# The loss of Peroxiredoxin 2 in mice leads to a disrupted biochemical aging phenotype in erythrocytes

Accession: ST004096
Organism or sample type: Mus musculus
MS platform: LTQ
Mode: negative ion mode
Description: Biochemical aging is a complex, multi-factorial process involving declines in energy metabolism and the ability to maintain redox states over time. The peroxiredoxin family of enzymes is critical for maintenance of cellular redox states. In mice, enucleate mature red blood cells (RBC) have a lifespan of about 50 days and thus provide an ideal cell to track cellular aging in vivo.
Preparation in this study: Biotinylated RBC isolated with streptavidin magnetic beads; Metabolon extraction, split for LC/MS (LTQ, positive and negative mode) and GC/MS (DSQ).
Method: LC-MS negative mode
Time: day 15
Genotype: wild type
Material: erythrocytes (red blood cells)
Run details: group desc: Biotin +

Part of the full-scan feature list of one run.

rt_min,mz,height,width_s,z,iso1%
5.47,830.4,2.9e5,5,1,61
5.47,285.6,2.5e5,2,-,-
5.47,489.3,1.9e5,2,1,32
5.47,810.5,2.0e4,5,-,-
5.47,221.3,6.3e4,1,-,-
5.47,404.4,3.0e4,15,-,-
5.47,229.2,2.9e4,2,-,-
5.47,522.3,1.6e4,2,-,-
5.47,374.5,1.6e4,4,-,-
5.47,399.2,1.6e4,12,-,-
5.48,808.4,1.3e5,8,-,-
5.48,305.3,1.0e5,2,1,30
5.48,402.4,4.3e4,2,-,-
5.48,315.9,1.9e4,3,-,-
5.48,457.2,1.9e4,2,1,33
5.48,373.6,1.7e4,4,-,-
5.48,431.3,1.6e4,7,-,-
5.49,255.3,8.8e6,2,1,16
5.49,473.4,1.2e6,2,1,37
5.49,510.8,5.5e5,2,1,24
5.49,300.9,1.5e5,2,1,30
5.49,509.9,3.0e4,2,-,-
5.49,535.8,3.0e4,2,1,40
5.49,534.1,2.1e4,3,-,-
5.49,425.3,1.9e4,3,1,39
5.49,601.1,1.6e4,2,-,-
5.49,423.3,1.7e4,2,-,-
5.50,106.6,6.8e4,2,-,-
5.50,367.4,1.8e4,6,-,-
5.51,232.2,1.5e5,2,1,20
5.51,175.1,2.5e4,15,-,-
5.51,606.5,1.6e4,3,-,-
5.51,446.4,6.0e4,14,-,-
5.51,327.1,4.0e4,2,-,-
5.51,164.2,2.8e4,11,-,-
5.51,243.3,2.5e4,3,-,-
5.52,281.3,1.3e6,2,1,21
5.53,269.3,3.9e5,2,1,19
5.53,331.3,2.0e5,7,1,29
5.53,359.3,2.9e4,3,-,-
